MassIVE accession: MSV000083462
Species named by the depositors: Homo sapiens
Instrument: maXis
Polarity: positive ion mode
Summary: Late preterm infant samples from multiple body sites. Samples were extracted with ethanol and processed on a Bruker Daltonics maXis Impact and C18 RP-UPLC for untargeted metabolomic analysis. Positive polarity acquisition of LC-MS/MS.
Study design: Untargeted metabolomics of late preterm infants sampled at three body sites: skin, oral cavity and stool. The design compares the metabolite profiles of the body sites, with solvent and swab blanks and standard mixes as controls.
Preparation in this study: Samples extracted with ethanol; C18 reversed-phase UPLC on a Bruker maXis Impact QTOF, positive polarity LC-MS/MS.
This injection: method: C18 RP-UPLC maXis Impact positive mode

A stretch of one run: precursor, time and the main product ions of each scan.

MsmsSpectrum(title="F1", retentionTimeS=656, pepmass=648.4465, peak_mz=[648.446, 337.107, 447.294, 563.379, 621.419, 505.336, 409.269, 438.289, 389.252, 117.091, 380.248, 467.311, 175.134, 186.126, 371.244, 338.110, 467.816, 174.073, 496.329, 525.353, 438.790, 351.226, 622.429, 409.771, 313.202, 564.386, 554.372, 390.255, 232.117, 157.105, 380.752, 496.834, 233.177, 342.223, 331.210, 99.081], int=[999, 89, 62, 55, 53, 48, 46, 44, 43, 34, 33, 31, 26, 25, 25, 23, 22, 21, 20, 18, 17, 17, 17, 17, 16, 16, 16, 16, 15, 15, 15, 15, 15, 15, 15, 13])

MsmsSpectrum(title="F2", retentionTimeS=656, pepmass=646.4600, peak_mz=[447.295, 563.380, 621.422, 389.253, 438.291, 467.311, 409.270, 505.336, 117.092, 337.108, 496.332, 313.202, 380.248, 175.135, 525.352, 232.115, 186.125, 157.107, 438.791, 467.814, 233.175, 371.243, 351.229, 496.837, 448.296, 157.122, 174.073, 331.211, 564.387, 203.095, 622.429, 409.772, 429.283, 115.076, 506.340], int=[999, 890, 862, 837, 774, 774, 759, 679, 638, 590, 582, 505, 478, 461, 360, 359, 346, 326, 309, 308, 300, 300, 300, 295, 281, 280, 271, 262, 258, 229, 228, 223, 222, 220, 214])

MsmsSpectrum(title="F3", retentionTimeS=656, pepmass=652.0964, peak_mz=[648.780, 648.446, 649.115, 337.106, 649.449, 649.781, 338.111, 648.109, 563.382, 249.064, 621.416, 232.115, 423.191, 174.073, 261.134, 203.095, 365.145, 307.106, 447.293, 175.073, 539.271, 564.376, 309.099, 211.031, 247.046, 650.118, 209.034, 233.114, 99.081, 505.336, 597.313, 481.231], int=[999, 847, 623, 334, 200, 96, 83, 75, 53, 52, 48, 47, 47, 40, 32, 31, 30, 30, 26, 26, 26, 26, 25, 24, 23, 23, 23, 23, 21, 21, 21, 20])

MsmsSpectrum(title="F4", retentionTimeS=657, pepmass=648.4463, peak_mz=[648.446, 337.107, 447.296, 621.420, 563.380, 505.337, 389.252, 438.290, 467.312, 409.269, 496.331, 117.092, 380.249, 174.073, 175.135, 351.227, 622.426, 232.115, 467.813, 496.835, 438.794, 313.200, 157.105, 186.124, 564.381, 249.065, 525.353, 331.211, 233.176, 203.093, 506.344, 554.373, 448.300, 99.080, 115.076, 409.771], int=[999, 95, 67, 60, 57, 55, 54, 53, 39, 37, 34, 31, 28, 28, 26, 25, 24, 22, 22, 21, 20, 19, 19, 18, 18, 18, 18, 17, 17, 17, 16, 15, 14, 14, 14, 14])

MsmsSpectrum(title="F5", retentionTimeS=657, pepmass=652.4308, peak_mz=[649.116, 648.781, 337.107, 649.447, 338.110, 174.074, 203.093, 307.106, 648.445, 505.338, 232.117, 649.785, 621.420, 563.374, 249.065, 481.231, 365.144, 175.071, 290.159, 251.061, 261.136, 209.031, 367.143, 539.269, 247.047, 423.194, 597.314, 305.087, 313.200, 155.079, 204.091, 425.189, 599.314, 650.124, 564.383, 447.292], int=[999, 803, 727, 481, 131, 124, 116, 115, 105, 100, 97, 96, 94, 87, 85, 84, 77, 76, 60, 60, 58, 57, 55, 53, 51, 49, 46, 40, 40, 39, 39, 38, 37, 36, 34, 33])

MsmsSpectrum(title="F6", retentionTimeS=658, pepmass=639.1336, peak_mz=[447.296, 389.255, 117.092, 409.272, 438.291, 467.311, 380.251, 505.339, 496.332, 563.379, 186.126, 525.355, 409.775, 175.134, 438.796, 496.833, 342.225, 621.419, 467.811, 380.750, 157.105, 351.228, 233.175, 313.201, 331.210, 115.077, 448.299, 390.258, 400.263, 525.858, 554.370, 255.157, 429.289, 603.410, 487.328, 506.345], int=[999, 898, 855, 831, 800, 772, 735, 665, 555, 508, 460, 435, 434, 424, 396, 376, 370, 354, 352, 342, 341, 338, 327, 320, 302, 297, 260, 249, 218, 214, 194, 189, 181, 181, 169, 165])

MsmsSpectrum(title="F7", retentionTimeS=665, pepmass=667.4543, peak_mz=[667.456, 505.333, 447.292, 563.382, 438.285, 117.092, 409.270, 115.076, 380.248, 621.418, 467.815, 389.253, 438.793, 496.833, 232.115, 467.314, 174.073, 186.124, 561.362, 313.199, 249.065, 496.331, 331.204, 408.761, 503.319, 445.273, 233.173, 365.143, 525.354, 262.131, 291.157, 525.844, 506.337, 351.225, 175.135], int=[999, 107, 95, 79, 79, 78, 77, 66, 63, 62, 57, 44, 44, 44, 43, 39, 38, 38, 38, 37, 35, 35, 33, 33, 33, 32, 31, 29, 29, 28, 28, 28, 27, 27, 27])

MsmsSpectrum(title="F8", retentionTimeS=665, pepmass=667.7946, peak_mz=[667.794, 505.336, 563.372, 447.297, 438.292, 389.252, 467.313, 409.270, 117.092, 380.251, 115.076, 496.336, 621.425, 365.142, 174.074, 175.135, 157.106, 445.278, 409.775, 583.399, 467.817, 331.208, 233.178, 506.342, 503.321, 313.201, 186.125, 157.125, 564.383, 561.364, 203.094, 175.071, 371.245, 408.264, 554.377, 466.300], int=[999, 98, 88, 80, 79, 75, 71, 65, 60, 53, 52, 46, 43, 39, 39, 36, 36, 36, 33, 33, 32, 31, 31, 30, 30, 30, 29, 29, 29, 28, 28, 28, 28, 27, 27, 26])

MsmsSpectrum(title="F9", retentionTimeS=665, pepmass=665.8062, peak_mz=[447.294, 621.418, 389.253, 563.376, 663.467, 505.338, 438.292, 157.106, 186.126, 115.076, 380.247, 117.092, 445.278, 467.312, 371.241, 438.796, 351.230, 554.378, 496.340, 525.356, 175.132, 409.264, 331.216, 232.112, 313.200, 467.816, 561.360, 503.322, 365.143, 233.178, 409.768, 603.423, 619.401, 244.164, 554.875, 612.418], int=[999, 810, 778, 750, 742, 719, 707, 641, 540, 533, 529, 522, 522, 513, 511, 509, 464, 454, 434, 416, 376, 370, 350, 346, 326, 326, 326, 306, 301, 300, 293, 283, 280, 269, 265, 259])

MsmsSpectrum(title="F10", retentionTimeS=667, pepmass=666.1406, peak_mz=[505.336, 389.252, 447.294, 438.287, 380.247, 621.420, 117.091, 467.309, 563.383, 175.134, 496.330, 409.268, 157.104, 157.125, 467.810, 331.210, 313.200, 438.794, 233.180, 380.751, 564.383, 525.346, 409.771, 232.116, 622.423, 496.834, 115.076, 619.406, 186.126, 561.367, 351.726, 495.324, 554.378, 371.242, 583.894, 663.467], int=[999, 992, 940, 875, 797, 784, 771, 712, 698, 677, 600, 583, 525, 385, 368, 327, 320, 320, 311, 311, 310, 290, 289, 287, 285, 280, 272, 266, 262, 262, 233, 231, 229, 223, 223, 221])

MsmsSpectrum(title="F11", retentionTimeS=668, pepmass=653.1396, peak_mz=[337.107, 338.109, 175.135, 108.087, 117.092, 99.080, 563.378, 505.342, 137.108, 115.077, 157.124, 87.045, 447.291, 621.417, 81.034, 233.179, 503.335, 174.072, 101.098, 389.254, 622.422, 158.129, 209.031, 261.135, 247.050, 166.130, 331.214, 448.298, 313.199], int=[999, 267, 111, 96, 96, 88, 77, 61, 60, 60, 55, 50, 48, 45, 44, 41, 31, 31, 30, 28, 28, 27, 25, 25, 25, 25, 25, 21, 21])

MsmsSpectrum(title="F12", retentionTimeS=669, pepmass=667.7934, peak_mz=[667.793, 447.293, 389.250, 563.376, 438.289, 467.310, 621.419, 117.090, 505.339, 409.270, 380.249, 175.134, 496.332, 186.126, 331.213, 525.355, 438.794, 622.428, 525.858, 409.769, 351.223, 313.197, 371.245, 554.376, 157.123, 467.813, 429.286, 233.178, 583.391, 99.082, 496.828, 503.320, 351.730, 495.323, 380.751], int=[999, 86, 64, 60, 58, 57, 55, 53, 50, 44, 37, 31, 29, 27, 27, 27, 26, 24, 22, 22, 22, 21, 21, 21, 20, 18, 17, 17, 16, 15, 15, 15, 14, 14, 13])

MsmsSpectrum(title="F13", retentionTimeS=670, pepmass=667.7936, peak_mz=[667.793, 447.294, 505.338, 409.270, 438.291, 563.379, 389.252, 621.422, 467.309, 380.249, 496.334, 117.092, 525.355, 467.814, 351.226, 409.772, 186.124, 496.836, 438.792, 313.200, 622.422, 175.134, 371.244, 331.211, 157.105, 506.336, 99.082, 583.396, 564.381, 554.377, 448.296, 525.856, 233.175, 307.106, 115.077, 503.319], int=[999, 81, 69, 68, 56, 56, 52, 52, 43, 41, 41, 37, 36, 33, 30, 27, 25, 23, 23, 22, 22, 21, 19, 19, 19, 18, 17, 17, 17, 17, 16, 16, 15, 15, 14, 14])

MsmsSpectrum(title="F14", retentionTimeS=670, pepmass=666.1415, peak_mz=[447.294, 505.336, 389.252, 467.311, 438.288, 621.422, 563.379, 117.091, 496.333, 409.270, 175.134, 380.248, 313.199, 186.126, 525.358, 448.295, 331.211, 438.790, 233.175, 622.423, 380.750, 467.810, 409.769, 157.122, 351.227, 554.374, 157.106, 99.080, 554.879, 564.384, 506.338, 496.838, 468.318, 371.240, 583.399], int=[999, 925, 862, 824, 805, 783, 766, 682, 624, 599, 572, 560, 423, 366, 362, 337, 320, 304, 293, 285, 283, 279, 274, 261, 255, 255, 251, 221, 218, 213, 209, 207, 207, 202, 181])

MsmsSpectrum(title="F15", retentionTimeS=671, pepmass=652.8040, peak_mz=[337.106, 108.087, 117.093, 338.111, 137.108, 115.076, 175.134, 157.125, 621.419, 166.129, 447.292, 87.044, 99.080, 233.177, 505.333, 389.251, 563.375, 291.214, 186.125, 429.289, 195.150, 273.170, 448.299, 81.033, 503.315, 339.109, 331.212, 313.204, 255.158, 101.097, 487.320, 109.091, 215.126, 649.121], int=[999, 290, 228, 221, 171, 163, 138, 119, 112, 99, 98, 95, 87, 78, 78, 76, 63, 60, 55, 46, 45, 39, 35, 34, 34, 32, 32, 31, 29, 26, 25, 24, 24, 23])

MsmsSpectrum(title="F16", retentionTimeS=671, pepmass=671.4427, peak_mz=[668.128, 667.794, 668.462, 668.795, 667.458, 669.131, 232.114, 621.423, 249.063, 365.147, 174.074, 307.104, 447.295, 203.094, 563.385, 209.034, 505.340, 247.049, 622.421, 597.309], int=[999, 820, 712, 221, 80, 62, 39, 33, 30, 30, 29, 28, 27, 25, 25, 23, 23, 22, 22, 21])

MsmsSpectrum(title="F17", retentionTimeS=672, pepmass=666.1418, peak_mz=[447.295, 621.419, 389.252, 505.335, 563.378, 117.092, 467.311, 409.270, 438.292, 496.332, 380.249, 175.134, 409.772, 467.814, 351.227, 438.794, 525.350, 186.126, 331.211, 496.836, 99.081, 313.202, 564.381, 506.340, 622.424, 371.243, 554.375, 448.302, 233.177, 525.853, 157.107, 342.224, 87.044, 390.257, 232.118, 81.032], int=[999, 834, 741, 696, 690, 604, 595, 582, 576, 557, 521, 441, 406, 387, 340, 331, 326, 284, 280, 278, 263, 262, 253, 249, 245, 242, 231, 230, 213, 205, 203, 159, 156, 155, 152, 148])

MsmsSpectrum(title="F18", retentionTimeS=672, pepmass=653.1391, peak_mz=[337.107, 108.086, 338.108, 117.091, 175.133, 87.044, 157.122, 505.337, 233.177, 389.251, 137.108, 563.380, 447.297, 166.128, 115.075, 429.282, 621.419, 195.153, 313.199, 99.079, 564.384, 186.127, 173.118, 339.108, 101.098, 79.066, 545.373, 487.320, 506.341, 561.373, 390.264, 331.206, 371.248, 507.338, 291.229, 449.300], int=[999, 238, 218, 215, 162, 131, 124, 123, 110, 102, 99, 98, 94, 83, 67, 52, 52, 42, 38, 36, 33, 32, 31, 30, 29, 29, 29, 28, 27, 26, 26, 25, 24, 24, 24, 23])

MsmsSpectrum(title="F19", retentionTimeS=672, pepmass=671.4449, peak_mz=[668.128, 667.793, 668.462, 668.796, 667.461, 669.130, 307.106, 621.423, 174.073, 232.114, 249.063, 505.335, 209.033, 365.148, 563.376], int=[999, 796, 612, 215, 63, 58, 43, 40, 36, 29, 29, 28, 27, 26, 26])

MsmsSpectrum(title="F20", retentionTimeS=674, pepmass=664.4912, peak_mz=[447.294, 409.269, 505.337, 563.379, 621.418, 438.290, 380.249, 389.252, 467.313, 496.334, 117.091, 409.772, 186.126, 313.200, 467.814, 175.134, 351.226, 157.124, 525.354, 438.791, 554.374, 233.177, 448.295, 622.423, 496.832, 429.284, 371.241, 157.105, 215.147, 342.225, 115.076, 506.340, 583.397, 564.380, 525.853, 380.746], int=[999, 894, 890, 875, 808, 798, 783, 741, 654, 618, 576, 469, 467, 445, 420, 411, 408, 404, 397, 388, 348, 324, 309, 291, 283, 276, 267, 262, 235, 234, 221, 205, 205, 199, 190, 189])

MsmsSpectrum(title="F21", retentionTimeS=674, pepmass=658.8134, peak_mz=[447.294, 409.268, 389.253, 467.312, 438.290, 117.091, 505.337, 496.331, 438.792, 175.133, 380.247, 351.226, 525.354, 563.376, 621.423, 467.814, 409.769, 313.202, 496.834, 157.105, 448.301, 186.124, 331.211, 525.857, 622.420, 233.177, 371.242, 503.322, 487.329, 380.750, 429.288, 554.376, 215.146, 255.157, 468.309, 583.393], int=[999, 965, 917, 901, 877, 853, 740, 672, 604, 583, 582, 582, 576, 538, 459, 454, 438, 376, 366, 365, 353, 333, 301, 256, 251, 249, 234, 222, 219, 210, 202, 200, 193, 179, 179, 177])

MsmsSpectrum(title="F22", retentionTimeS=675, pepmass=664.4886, peak_mz=[447.296, 505.337, 438.290, 409.269, 621.420, 563.379, 117.092, 389.250, 467.310, 175.134, 496.332, 380.249, 186.126, 409.772, 371.245, 380.752, 438.795, 525.350, 554.374, 331.213, 622.425, 313.200, 496.835, 233.177, 351.225, 448.300, 467.815, 564.381, 99.081, 525.855, 390.256, 115.075, 157.104, 273.189, 351.731, 439.291], int=[999, 888, 884, 841, 804, 754, 713, 607, 599, 596, 596, 539, 464, 433, 387, 368, 368, 345, 332, 316, 316, 308, 296, 275, 259, 259, 257, 235, 231, 230, 229, 224, 223, 215, 202, 201])

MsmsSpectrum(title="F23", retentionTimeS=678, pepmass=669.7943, peak_mz=[667.794, 667.459, 668.128, 621.420, 563.379, 447.297, 389.250], int=[999, 921, 613, 26, 25, 24, 23])

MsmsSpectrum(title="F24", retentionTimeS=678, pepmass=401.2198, peak_mz=[399.310, 352.679, 248.074, 353.684, 353.181, 264.103, 147.116, 163.078, 191.144, 246.093, 115.965, 116.972, 208.037, 344.663, 271.112, 328.031, 291.080, 133.974, 118.966, 262.056, 325.146, 251.065, 266.094, 347.146, 354.678, 250.069], int=[999, 253, 124, 123, 114, 85, 79, 76, 59, 52, 50, 48, 44, 43, 42, 40, 34, 33, 30, 29, 29, 28, 28, 28, 28, 26])

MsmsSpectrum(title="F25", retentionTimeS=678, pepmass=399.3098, peak_mz=[399.309, 352.681, 147.117, 353.183, 248.071, 271.108, 115.965, 264.100, 133.975, 397.295, 116.971, 353.675, 191.147, 297.128, 325.656, 208.042, 317.132, 354.182, 278.080, 345.166], int=[999, 194, 74, 74, 60, 40, 39, 35, 34, 31, 31, 30, 28, 26, 26, 25, 24, 24, 22, 22])

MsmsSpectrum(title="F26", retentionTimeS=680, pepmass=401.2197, peak_mz=[399.310, 352.680, 248.073, 353.186, 264.102, 353.681, 105.034, 115.963, 354.179, 147.118, 191.146, 271.113, 246.088, 344.663, 117.961, 163.074, 354.688, 208.041, 133.976, 116.973], int=[999, 272, 107, 103, 77, 67, 60, 56, 52, 47, 46, 44, 43, 40, 39, 36, 34, 32, 32, 29])

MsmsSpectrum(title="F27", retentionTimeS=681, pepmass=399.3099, peak_mz=[399.309, 352.680, 147.119, 353.182, 248.070, 264.100, 115.965, 271.109, 353.677, 133.101, 344.660, 191.141, 161.132, 397.316, 177.980, 208.043, 354.181], int=[999, 108, 54, 41, 36, 36, 35, 35, 27, 22, 22, 21, 20, 19, 19, 19, 19])

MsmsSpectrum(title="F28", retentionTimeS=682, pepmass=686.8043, peak_mz=[686.807, 447.295, 621.419, 563.379, 496.331, 409.274, 389.253, 505.335, 380.247, 679.464, 438.287, 467.321, 115.074, 371.240, 467.814, 408.259, 186.127, 445.280, 117.092, 175.133, 495.329, 380.751, 174.073, 554.880, 437.786, 351.223, 233.177, 448.308, 503.318, 619.411, 313.204, 438.793, 273.189, 319.184, 342.219, 583.905], int=[999, 81, 63, 60, 58, 57, 55, 53, 53, 49, 46, 44, 41, 40, 40, 40, 39, 36, 35, 34, 31, 30, 29, 28, 27, 27, 25, 25, 24, 24, 24, 24, 23, 23, 23, 22])

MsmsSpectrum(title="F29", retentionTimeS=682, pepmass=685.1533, peak_mz=[467.309, 679.464, 447.296, 409.268, 438.288, 505.332, 389.255, 563.374, 621.418, 117.091, 175.134, 351.227, 115.075, 496.334, 438.790, 331.207, 186.125, 387.237, 380.250, 525.858, 619.405, 409.765, 400.264, 232.115, 380.754, 525.357, 445.273, 554.374, 203.097, 390.257, 215.152, 371.247, 350.215, 677.445, 467.813, 233.172], int=[999, 954, 950, 898, 896, 764, 737, 690, 670, 598, 591, 576, 488, 479, 446, 423, 412, 405, 385, 376, 374, 345, 343, 340, 338, 336, 331, 331, 318, 316, 314, 309, 298, 280, 267, 255])

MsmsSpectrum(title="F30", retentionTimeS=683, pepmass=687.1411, peak_mz=[687.142, 447.297, 467.314, 563.377, 679.464, 117.092, 621.419, 438.291, 505.337, 496.327, 389.255, 175.134, 380.248, 525.352, 409.269, 186.125, 496.832, 115.076, 622.414, 313.199, 331.210, 438.797, 351.230, 612.421, 680.464, 409.770, 380.748, 157.120, 525.859, 467.811, 233.177, 554.376, 174.075, 583.392, 564.388, 506.341], int=[999, 78, 71, 61, 61, 59, 56, 55, 48, 47, 40, 40, 37, 34, 33, 31, 29, 29, 29, 29, 29, 28, 28, 28, 28, 25, 25, 24, 24, 24, 24, 24, 22, 19, 19, 19])

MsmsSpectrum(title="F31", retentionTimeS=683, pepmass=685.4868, peak_mz=[679.461, 447.295, 117.092, 438.286, 409.271, 505.334, 496.333, 389.251, 175.134, 563.381, 621.419, 331.212, 186.127, 438.798, 680.466, 380.246, 115.076, 409.772, 467.315, 233.175, 525.350, 506.340, 467.813, 313.200, 371.244, 437.291, 554.377, 468.319, 157.123, 203.095, 380.751, 351.226, 496.827, 157.104, 448.298, 661.453], int=[999, 959, 824, 793, 770, 756, 713, 699, 656, 622, 564, 560, 517, 501, 498, 467, 423, 406, 387, 371, 350, 333, 330, 326, 324, 314, 309, 290, 288, 288, 281, 269, 267, 265, 257, 248])

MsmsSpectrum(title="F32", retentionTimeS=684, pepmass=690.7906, peak_mz=[687.475, 687.140, 687.809, 688.146, 688.479, 686.813, 621.423, 687.401, 232.116, 99.081, 563.382, 447.300, 365.140, 423.190, 307.103, 209.030, 233.115, 686.989, 481.241, 539.269], int=[999, 892, 677, 191, 95, 45, 42, 38, 34, 25, 25, 24, 21, 21, 21, 21, 21, 20, 20, 20])

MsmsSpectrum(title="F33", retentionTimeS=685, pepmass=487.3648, peak_mz=[487.363, 485.346], int=[999, 56])

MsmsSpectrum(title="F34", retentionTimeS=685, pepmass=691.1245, peak_mz=[687.475, 687.810, 688.142, 688.477, 687.137, 563.380, 249.065, 679.463, 209.030, 174.074, 423.188, 99.081, 232.119, 505.342, 389.249, 307.107, 597.326, 447.300, 688.001, 687.887, 203.096, 688.814, 289.092, 621.419, 481.235, 365.143, 233.114, 656.373, 687.724, 687.671, 155.086], int=[999, 840, 459, 122, 110, 62, 58, 58, 56, 50, 49, 42, 41, 40, 37, 35, 32, 31, 31, 30, 29, 27, 27, 27, 26, 26, 25, 24, 24, 23, 22])

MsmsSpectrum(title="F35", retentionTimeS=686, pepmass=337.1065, peak_mz=[337.106, 335.186], int=[999, 75])

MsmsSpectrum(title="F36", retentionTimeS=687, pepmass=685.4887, peak_mz=[447.295, 409.270, 438.291, 679.463, 621.421, 467.310, 389.252, 117.091, 525.347, 563.379, 505.337, 380.249, 496.336, 467.810, 175.135, 186.125, 438.790, 157.124, 233.177, 351.226, 331.210, 680.468, 380.750, 157.105, 554.377, 448.298, 525.854, 371.242, 409.774, 273.188, 313.199, 496.833, 564.385, 622.423, 342.224, 115.075], int=[999, 967, 915, 856, 761, 757, 746, 733, 680, 666, 627, 553, 543, 491, 460, 426, 400, 398, 393, 341, 331, 318, 313, 306, 303, 294, 294, 293, 292, 284, 279, 277, 274, 264, 262, 227])

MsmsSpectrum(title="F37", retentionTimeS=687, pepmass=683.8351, peak_mz=[447.295, 505.337, 679.464, 409.270, 563.378, 467.311, 621.421, 496.331, 389.251, 438.288, 380.248, 117.091, 366.141, 313.199, 438.792, 157.106, 496.834, 175.134, 186.125, 365.135, 525.356, 380.751, 467.810, 409.767, 622.423, 99.080, 583.398, 233.175, 371.241, 429.282, 564.383, 554.378, 351.227, 525.853, 331.211, 448.292], int=[999, 837, 832, 784, 740, 709, 687, 662, 660, 584, 569, 524, 489, 404, 404, 402, 389, 388, 380, 366, 366, 347, 342, 341, 330, 300, 291, 290, 278, 270, 267, 258, 246, 244, 234, 210])

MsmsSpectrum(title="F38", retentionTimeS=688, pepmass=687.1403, peak_mz=[687.141, 438.290, 679.463, 505.337, 409.271, 467.311, 447.296, 389.254, 563.380, 621.421, 117.091, 380.249, 525.352, 496.332, 467.814, 680.466, 175.134, 186.123, 157.123, 554.375, 438.792, 448.297, 525.855, 622.429, 351.227, 313.200, 409.771, 157.106, 331.211, 564.384, 496.835, 439.295, 342.219, 233.174, 99.079, 371.242], int=[999, 66, 59, 58, 56, 54, 54, 48, 45, 44, 44, 41, 37, 36, 30, 26, 25, 23, 23, 23, 22, 21, 21, 20, 20, 20, 20, 19, 18, 15, 15, 15, 15, 14, 14, 13])

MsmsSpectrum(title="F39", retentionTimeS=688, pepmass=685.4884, peak_mz=[467.312, 679.462, 447.294, 438.290, 389.254, 505.336, 621.421, 563.378, 496.333, 409.269, 175.134, 117.092, 525.354, 438.793, 380.249, 313.199, 467.813, 409.771, 186.125, 233.175, 554.374, 380.750, 371.242, 157.104, 331.212, 351.228, 448.299, 622.429, 680.469, 157.126, 583.400, 525.853, 244.168, 506.340, 215.147, 99.081], int=[999, 941, 932, 848, 788, 768, 715, 712, 695, 675, 654, 629, 613, 592, 528, 445, 418, 407, 393, 371, 340, 335, 318, 311, 303, 297, 268, 259, 257, 240, 240, 234, 232, 228, 223, 219])

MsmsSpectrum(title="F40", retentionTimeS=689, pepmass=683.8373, peak_mz=[447.295, 438.290, 389.252, 467.311, 563.378, 679.461, 496.334, 409.268, 505.337, 380.248, 621.417, 117.091, 438.794, 175.134, 409.772, 467.813, 233.176, 554.372, 186.126, 496.831, 366.141, 371.247, 157.106, 313.201, 351.225, 365.138, 380.750, 680.467, 525.345, 622.423, 564.382, 331.213, 554.871, 115.076, 99.082, 215.145], int=[999, 865, 823, 802, 757, 718, 705, 676, 669, 634, 629, 603, 498, 489, 434, 396, 389, 351, 338, 333, 320, 314, 308, 300, 291, 284, 284, 279, 273, 270, 254, 241, 230, 228, 222, 201])
